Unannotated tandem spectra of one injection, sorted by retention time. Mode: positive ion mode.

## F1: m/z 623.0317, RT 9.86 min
Mz 289.9424 Int 4.9, Mz 290.9278 Int 4.2, Mz 291.9370 Int 3.9, Mz 331.9538 Int 9.2, Mz 351.9594 Int 7.1, Mz 353.9546 Int 4.3, Mz 393.9702 Int 21.5, Mz 413.9764 Int 12.6, Mz 415.9716 Int 13.2, Mz 455.9876 Int 19.6, Mz 457.9822 Int 5.1, Mz 475.9937 Int 21.6, Mz 477.9895 Int 36.3, Mz 478.9866 Int 4.9, Mz 540.0063 Int 95.5, Mz 541.0088 Int 11.5, Mz 558.0164 Int 32.5, Mz 559.0207 Int 4.3, Mz 623.0324 Int 100.0

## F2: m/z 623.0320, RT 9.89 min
Mz 269.9355 Int 4.6, Mz 287.9483 Int 4.1, Mz 289.9450 Int 6.2, Mz 290.9272 Int 4.2, Mz 291.9383 Int 5.7, Mz 331.9540 Int 11.8, Mz 351.9597 Int 9.1, Mz 353.9573 Int 4.4, Mz 373.9633 Int 4.5, Mz 393.9711 Int 26.8, Mz 413.9776 Int 14.1, Mz 415.9725 Int 13.6, Mz 455.9875 Int 16.5, Mz 457.9849 Int 7.1, Mz 475.9946 Int 24.1, Mz 477.9898 Int 36.6, Mz 478.9869 Int 4.9, Mz 540.0062 Int 100.0, Mz 541.0099 Int 11.0, Mz 558.0177 Int 33.7, Mz 559.0204 Int 4.1, Mz 623.0321 Int 92.5

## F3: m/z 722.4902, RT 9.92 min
Mz 439.2037 Int 17.3, Mz 440.2074 Int 4.1, Mz 495.2657 Int 88.6, Mz 496.2714 Int 24.0, Mz 497.2818 Int 6.3, Mz 551.3302 Int 86.2, Mz 552.3337 Int 36.1, Mz 553.3359 Int 6.5, Mz 607.3897 Int 62.0, Mz 608.3937 Int 26.7, Mz 609.3970 Int 5.4, Mz 663.4544 Int 37.5, Mz 664.4581 Int 12.6, Mz 685.4365 Int 100.0, Mz 686.4300 Int 6.6

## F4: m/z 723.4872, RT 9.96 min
Mz 439.2006 Int 9.7, Mz 440.2045 Int 4.2, Mz 495.2655 Int 58.7, Mz 496.2705 Int 16.7, Mz 551.3285 Int 59.3, Mz 552.3289 Int 22.7, Mz 607.3887 Int 38.7, Mz 608.3942 Int 14.6, Mz 663.4518 Int 19.3, Mz 664.4600 Int 10.6, Mz 685.4362 Int 100.0, Mz 686.4408 Int 24.9, Mz 721.5085 Int 9.5

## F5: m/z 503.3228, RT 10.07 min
Mz 170.0799 Int 4.4, Mz 227.0191 Int 5.4, Mz 238.1570 Int 4.6, Mz 334.2514 Int 6.0, Mz 348.1563 Int 4.9, Mz 368.0690 Int 4.4, Mz 461.2758 Int 32.5, Mz 462.2795 Int 7.4, Mz 481.2175 Int 5.0, Mz 485.3134 Int 12.8, Mz 486.3109 Int 7.1, Mz 501.3743 Int 100.0

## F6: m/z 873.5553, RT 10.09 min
Mz 125.0596 Int 4.2, Mz 207.0836 Int 3.6, Mz 207.1216 Int 3.7, Mz 209.1122 Int 3.8, Mz 221.1143 Int 3.6, Mz 229.1462 Int 3.5, Mz 283.2635 Int 3.3, Mz 309.2780 Int 4.3, Mz 310.2833 Int 5.8, Mz 339.1677 Int 3.3, Mz 873.5563 Int 100.0

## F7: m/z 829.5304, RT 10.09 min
Mz 95.0840 Int 3.8, Mz 147.0611 Int 2.8, Mz 152.0596 Int 3.4, Mz 165.1169 Int 4.8, Mz 166.0949 Int 5.9, Mz 167.0920 Int 4.7, Mz 167.1554 Int 2.9, Mz 310.2796 Int 7.3, Mz 355.0674 Int 4.8, Mz 428.1172 Int 3.3, Mz 521.8207 Int 3.2, Mz 827.5724 Int 3.7, Mz 829.5260 Int 100.0

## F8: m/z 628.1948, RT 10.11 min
Mz 167.0542 Int 20.4, Mz 223.0632 Int 81.7, Mz 224.0624 Int 14.5, Mz 225.0420 Int 67.4, Mz 226.0410 Int 10.1, Mz 281.0485 Int 10.5, Mz 285.0105 Int 50.8, Mz 286.0099 Int 19.7, Mz 299.0623 Int 83.3, Mz 300.0632 Int 26.5, Mz 301.0581 Int 14.8, Mz 303.0198 Int 20.2, Mz 355.0702 Int 100.0, Mz 356.0708 Int 44.4, Mz 357.0690 Int 19.9, Mz 359.0282 Int 36.2, Mz 360.0304 Int 10.9, Mz 361.0316 Int 8.4, Mz 371.1017 Int 11.7, Mz 372.1032 Int 8.5, Mz 373.0788 Int 17.0, Mz 429.0869 Int 10.5

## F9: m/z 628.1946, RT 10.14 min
Mz 167.0546 Int 19.1, Mz 223.0632 Int 63.7, Mz 224.0667 Int 13.4, Mz 225.0436 Int 41.4, Mz 226.0425 Int 10.7, Mz 268.9781 Int 7.6, Mz 281.0479 Int 10.9, Mz 285.0092 Int 55.9, Mz 286.0123 Int 17.1, Mz 297.0831 Int 11.5, Mz 299.0621 Int 82.3, Mz 300.0641 Int 19.7, Mz 301.0578 Int 11.9, Mz 303.0198 Int 27.6, Mz 341.0111 Int 8.7, Mz 355.0718 Int 100.0, Mz 356.0685 Int 30.6, Mz 357.0696 Int 17.9, Mz 359.0299 Int 40.7, Mz 360.0284 Int 14.8, Mz 371.1014 Int 13.1, Mz 373.0859 Int 17.8

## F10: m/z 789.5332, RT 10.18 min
Mz 124.0848 Int 4.9, Mz 125.0815 Int 2.5, Mz 148.0449 Int 1.3, Mz 223.1033 Int 1.2, Mz 247.0079 Int 1.0, Mz 279.1306 Int 1.2, Mz 309.2789 Int 7.9, Mz 310.2806 Int 7.1, Mz 311.2857 Int 3.6, Mz 325.0416 Int 0.9, Mz 328.1340 Int 0.8, Mz 409.0908 Int 1.0, Mz 495.2741 Int 1.0, Mz 536.2713 Int 2.0, Mz 615.5101 Int 0.8, Mz 785.5050 Int 3.3, Mz 786.4951 Int 1.7, Mz 787.4727 Int 1.0, Mz 787.5159 Int 1.3, Mz 789.5341 Int 100.0

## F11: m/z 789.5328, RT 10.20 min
Mz 124.0843 Int 2.1, Mz 126.1340 Int 1.3, Mz 151.1541 Int 2.0, Mz 152.0582 Int 1.6, Mz 171.0646 Int 1.4, Mz 309.1175 Int 1.5, Mz 309.2773 Int 9.4, Mz 310.2816 Int 11.8, Mz 311.2885 Int 2.7, Mz 336.1738 Int 1.6, Mz 495.2659 Int 1.4, Mz 551.3394 Int 1.5, Mz 553.3070 Int 1.5, Mz 607.3868 Int 1.8, Mz 785.5002 Int 2.0, Mz 789.5336 Int 100.0

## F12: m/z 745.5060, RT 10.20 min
Mz 120.0874 Int 0.9, Mz 309.2809 Int 5.9, Mz 310.2821 Int 7.7, Mz 311.2957 Int 1.7, Mz 326.0965 Int 0.8, Mz 360.1559 Int 0.9, Mz 463.2510 Int 1.2, Mz 497.1459 Int 0.8, Mz 743.4974 Int 1.0, Mz 745.5074 Int 100.0

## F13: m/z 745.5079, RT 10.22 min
Mz 101.0724 Int 1.3, Mz 133.1062 Int 1.5, Mz 149.1268 Int 1.4, Mz 244.1278 Int 1.3, Mz 295.1516 Int 1.5, Mz 309.2754 Int 10.9, Mz 310.2826 Int 6.3, Mz 311.2879 Int 3.6, Mz 411.2437 Int 1.3, Mz 742.4697 Int 1.5, Mz 743.3622 Int 1.7, Mz 745.5059 Int 100.0

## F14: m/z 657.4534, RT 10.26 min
Mz 169.0860 Int 2.0, Mz 177.1680 Int 2.0, Mz 179.1046 Int 2.4, Mz 309.2810 Int 1.8, Mz 338.0752 Int 2.1, Mz 657.4554 Int 100.0

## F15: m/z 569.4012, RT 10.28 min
Mz 101.0599 Int 2.2, Mz 122.0911 Int 2.1, Mz 126.0986 Int 2.1, Mz 132.9872 Int 2.1, Mz 155.0804 Int 2.2, Mz 215.1365 Int 2.1, Mz 223.0741 Int 2.2, Mz 241.1423 Int 2.3, Mz 259.9554 Int 2.0, Mz 274.9414 Int 2.4, Mz 282.2764 Int 5.1, Mz 283.2820 Int 5.2, Mz 287.1425 Int 3.1, Mz 300.3092 Int 3.0, Mz 310.2661 Int 2.1, Mz 310.3025 Int 4.9, Mz 311.3169 Int 10.9, Mz 314.2741 Int 1.9, Mz 365.1430 Int 2.0, Mz 569.4013 Int 100.0

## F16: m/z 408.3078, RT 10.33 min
Mz 136.0751 Int 4.2, Mz 150.0883 Int 12.7, Mz 164.1040 Int 10.3, Mz 171.0120 Int 11.2, Mz 178.1208 Int 18.8, Mz 179.1240 Int 3.7, Mz 192.1358 Int 10.3, Mz 193.1436 Int 4.4, Mz 196.1273 Int 4.7, Mz 206.1215 Int 4.0, Mz 206.1495 Int 19.8, Mz 221.1754 Int 9.7, Mz 224.1376 Int 4.2, Mz 234.1244 Int 3.6, Mz 248.1586 Int 9.8, Mz 250.1780 Int 100.0, Mz 251.1832 Int 12.5, Mz 266.1725 Int 27.2, Mz 267.1743 Int 5.1, Mz 362.1613 Int 10.3, Mz 363.1662 Int 4.6, Mz 364.1600 Int 4.9

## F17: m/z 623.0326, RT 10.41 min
Mz 269.9377 Int 5.1, Mz 287.9472 Int 4.6, Mz 289.9438 Int 8.2, Mz 329.9590 Int 4.9, Mz 331.9544 Int 12.7, Mz 351.9586 Int 9.1, Mz 353.9552 Int 6.2, Mz 373.9618 Int 5.1, Mz 393.9707 Int 25.7, Mz 395.9657 Int 6.0, Mz 413.9773 Int 14.2, Mz 415.9734 Int 14.9, Mz 455.9856 Int 21.4, Mz 457.9828 Int 8.4, Mz 475.9929 Int 21.3, Mz 477.9887 Int 43.2, Mz 478.9889 Int 4.3, Mz 540.0056 Int 100.0, Mz 541.0092 Int 11.9, Mz 558.0171 Int 36.4, Mz 559.0182 Int 4.7, Mz 623.0320 Int 94.2

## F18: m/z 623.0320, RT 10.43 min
Mz 269.9364 Int 4.6, Mz 287.9462 Int 4.5, Mz 289.9412 Int 8.7, Mz 291.9391 Int 4.6, Mz 331.9529 Int 11.1, Mz 333.9491 Int 4.0, Mz 351.9598 Int 8.9, Mz 353.9573 Int 4.1, Mz 393.9707 Int 21.4, Mz 395.9666 Int 4.2, Mz 413.9761 Int 15.2, Mz 415.9714 Int 15.3, Mz 455.9868 Int 24.3, Mz 457.9829 Int 6.3, Mz 475.9940 Int 22.3, Mz 477.9895 Int 33.7, Mz 478.9866 Int 6.2, Mz 540.0062 Int 100.0, Mz 541.0094 Int 10.6, Mz 558.0164 Int 32.5, Mz 559.0218 Int 4.6, Mz 623.0319 Int 85.5

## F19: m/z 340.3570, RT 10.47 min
Mz 95.0837 Int 6.1, Mz 109.0972 Int 5.9, Mz 116.1065 Int 7.5, Mz 125.0903 Int 5.3, Mz 134.0942 Int 5.1, Mz 187.0976 Int 6.5, Mz 192.0536 Int 5.2, Mz 212.0801 Int 6.3, Mz 239.0928 Int 5.3, Mz 257.2717 Int 5.8, Mz 276.1620 Int 9.8, Mz 279.2575 Int 6.1, Mz 294.1812 Int 13.8, Mz 298.2693 Int 7.0, Mz 300.2274 Int 5.6, Mz 312.1996 Int 5.1, Mz 338.2769 Int 8.1, Mz 338.3402 Int 5.6, Mz 340.3566 Int 100.0

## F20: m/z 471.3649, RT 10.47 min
Mz 109.0997 Int 3.8, Mz 127.0624 Int 4.1, Mz 139.1138 Int 4.7, Mz 152.0817 Int 4.0, Mz 178.1032 Int 3.7, Mz 189.1091 Int 4.1, Mz 211.1126 Int 4.6, Mz 338.2256 Int 3.9, Mz 426.2273 Int 4.1, Mz 471.3638 Int 100.0

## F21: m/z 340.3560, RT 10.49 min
Mz 106.0656 Int 5.0, Mz 116.1065 Int 3.8, Mz 130.1239 Int 4.6, Mz 134.0887 Int 7.8, Mz 149.0871 Int 3.8, Mz 161.0526 Int 3.9, Mz 200.1988 Int 4.1, Mz 234.2286 Int 3.9, Mz 242.2459 Int 4.0, Mz 248.1185 Int 4.7, Mz 248.9944 Int 4.2, Mz 249.0316 Int 3.8, Mz 256.2648 Int 5.1, Mz 293.1782 Int 6.3, Mz 294.1711 Int 8.4, Mz 308.1597 Int 4.4, Mz 312.1386 Int 3.9, Mz 338.2834 Int 15.0, Mz 340.3562 Int 100.0

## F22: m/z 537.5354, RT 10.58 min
Mz 281.2965 Int 10.4, Mz 282.2795 Int 100.0, Mz 283.2824 Int 20.9, Mz 299.3068 Int 15.8, Mz 300.3077 Int 3.0

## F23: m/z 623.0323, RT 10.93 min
Mz 289.9437 Int 6.3, Mz 329.9567 Int 4.5, Mz 331.9515 Int 11.1, Mz 351.9597 Int 9.3, Mz 353.9555 Int 4.6, Mz 373.9631 Int 4.9, Mz 391.9715 Int 4.0, Mz 393.9719 Int 20.4, Mz 395.9663 Int 4.3, Mz 413.9777 Int 16.2, Mz 415.9710 Int 14.5, Mz 416.9603 Int 4.0, Mz 455.9878 Int 17.9, Mz 457.9820 Int 6.0, Mz 475.9933 Int 19.2, Mz 477.9895 Int 33.4, Mz 496.0010 Int 3.5, Mz 540.0049 Int 100.0, Mz 541.0087 Int 10.3, Mz 558.0143 Int 34.2, Mz 559.0189 Int 4.1, Mz 623.0322 Int 94.1

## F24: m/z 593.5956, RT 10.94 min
Mz 112.0502 Int 6.0, Mz 147.0391 Int 4.9, Mz 232.0173 Int 5.1, Mz 309.3204 Int 8.6, Mz 310.3134 Int 100.0, Mz 311.3159 Int 23.7, Mz 312.3135 Int 5.8, Mz 327.3365 Int 13.7, Mz 347.0463 Int 4.5, Mz 365.1847 Int 4.5

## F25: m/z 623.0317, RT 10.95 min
Mz 287.9482 Int 4.4, Mz 289.9453 Int 6.2, Mz 291.9371 Int 6.2, Mz 331.9537 Int 11.5, Mz 351.9585 Int 11.3, Mz 353.9553 Int 5.8, Mz 373.9652 Int 5.8, Mz 391.9755 Int 4.9, Mz 393.9734 Int 25.7, Mz 395.9679 Int 4.6, Mz 411.9830 Int 4.6, Mz 413.9745 Int 13.4, Mz 415.9717 Int 17.0, Mz 455.9865 Int 19.8, Mz 457.9828 Int 8.2, Mz 475.9933 Int 23.2, Mz 477.9883 Int 43.9, Mz 540.0051 Int 96.8, Mz 541.0075 Int 12.8, Mz 558.0166 Int 34.7, Mz 559.0184 Int 4.9, Mz 623.0322 Int 100.0

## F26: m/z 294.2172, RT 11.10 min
Mz 109.0987 Int 7.4, Mz 124.0735 Int 6.6, Mz 125.0683 Int 27.9, Mz 126.0902 Int 5.7, Mz 134.0962 Int 9.3, Mz 136.1122 Int 12.9, Mz 137.0698 Int 13.9, Mz 138.0709 Int 6.2, Mz 148.0768 Int 5.5, Mz 149.0709 Int 6.5, Mz 162.0265 Int 5.2, Mz 164.0798 Int 6.1, Mz 191.1163 Int 6.4, Mz 193.1321 Int 8.6, Mz 221.1650 Int 42.4, Mz 237.1197 Int 15.9, Mz 247.1442 Int 29.4, Mz 248.1488 Int 12.2, Mz 249.1604 Int 100.0, Mz 250.1632 Int 26.2, Mz 292.2024 Int 12.9, Mz 294.2157 Int 50.3

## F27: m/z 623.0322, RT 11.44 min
Mz 288.9276 Int 6.2, Mz 289.9429 Int 10.7, Mz 290.9264 Int 6.0, Mz 291.9344 Int 7.0, Mz 292.9220 Int 5.7, Mz 309.9489 Int 6.5, Mz 329.9521 Int 6.3, Mz 331.9539 Int 19.2, Mz 351.9618 Int 17.2, Mz 353.9564 Int 7.3, Mz 373.9661 Int 13.8, Mz 393.9695 Int 27.5, Mz 413.9752 Int 15.7, Mz 415.9678 Int 12.0, Mz 455.9886 Int 21.8, Mz 475.9979 Int 29.3, Mz 477.9877 Int 33.5, Mz 494.0048 Int 5.8, Mz 540.0062 Int 100.0, Mz 541.0145 Int 7.5, Mz 558.0179 Int 30.1, Mz 623.0298 Int 83.0

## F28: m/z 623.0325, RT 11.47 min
Mz 125.9897 Int 4.6, Mz 245.9378 Int 5.1, Mz 247.9307 Int 5.4, Mz 289.9420 Int 8.3, Mz 291.9393 Int 6.3, Mz 331.9564 Int 11.1, Mz 351.9539 Int 7.7, Mz 354.9384 Int 4.8, Mz 393.9704 Int 33.0, Mz 395.9678 Int 8.2, Mz 411.9829 Int 4.7, Mz 413.9775 Int 19.7, Mz 414.9800 Int 7.2, Mz 415.9729 Int 22.1, Mz 455.9871 Int 30.8, Mz 457.9777 Int 8.4, Mz 475.9960 Int 22.2, Mz 477.9893 Int 25.2, Mz 540.0082 Int 100.0, Mz 541.0170 Int 10.8, Mz 558.0177 Int 42.1, Mz 623.0322 Int 98.3

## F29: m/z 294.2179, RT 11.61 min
Mz 95.0893 Int 8.1, Mz 125.0717 Int 17.1, Mz 134.0928 Int 5.6, Mz 137.0699 Int 12.4, Mz 154.0875 Int 4.4, Mz 162.0859 Int 11.5, Mz 191.1215 Int 4.9, Mz 193.1329 Int 12.4, Mz 194.1136 Int 4.2, Mz 194.1875 Int 4.4, Mz 221.1667 Int 50.0, Mz 232.2021 Int 4.5, Mz 235.1311 Int 4.9, Mz 237.1236 Int 9.9, Mz 247.1461 Int 7.1, Mz 248.1384 Int 5.9, Mz 249.1607 Int 100.0, Mz 250.1577 Int 12.9, Mz 252.2885 Int 4.8, Mz 254.1406 Int 8.3, Mz 292.1987 Int 11.5, Mz 294.2155 Int 36.1

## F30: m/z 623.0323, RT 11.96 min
Mz 206.9657 Int 8.4, Mz 269.9382 Int 9.1, Mz 274.9332 Int 9.6, Mz 287.9485 Int 6.9, Mz 289.9444 Int 8.1, Mz 290.9277 Int 9.9, Mz 309.9542 Int 10.6, Mz 331.9522 Int 9.6, Mz 351.9567 Int 10.9, Mz 373.9634 Int 8.5, Mz 393.9710 Int 28.7, Mz 395.9643 Int 7.8, Mz 413.9780 Int 18.2, Mz 415.9760 Int 12.9, Mz 455.9857 Int 25.1, Mz 457.9878 Int 11.0, Mz 475.9956 Int 34.1, Mz 477.9907 Int 54.8, Mz 540.0035 Int 100.0, Mz 541.0056 Int 15.8, Mz 558.0155 Int 41.5, Mz 623.0339 Int 92.3

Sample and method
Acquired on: maXis
Sample: medium: BHI broth, anaerobic; time: day 8; extract: methanol-water (4:1); run type: medium control
Study: C.acnes and S.aureus BHI coculture
MassIVE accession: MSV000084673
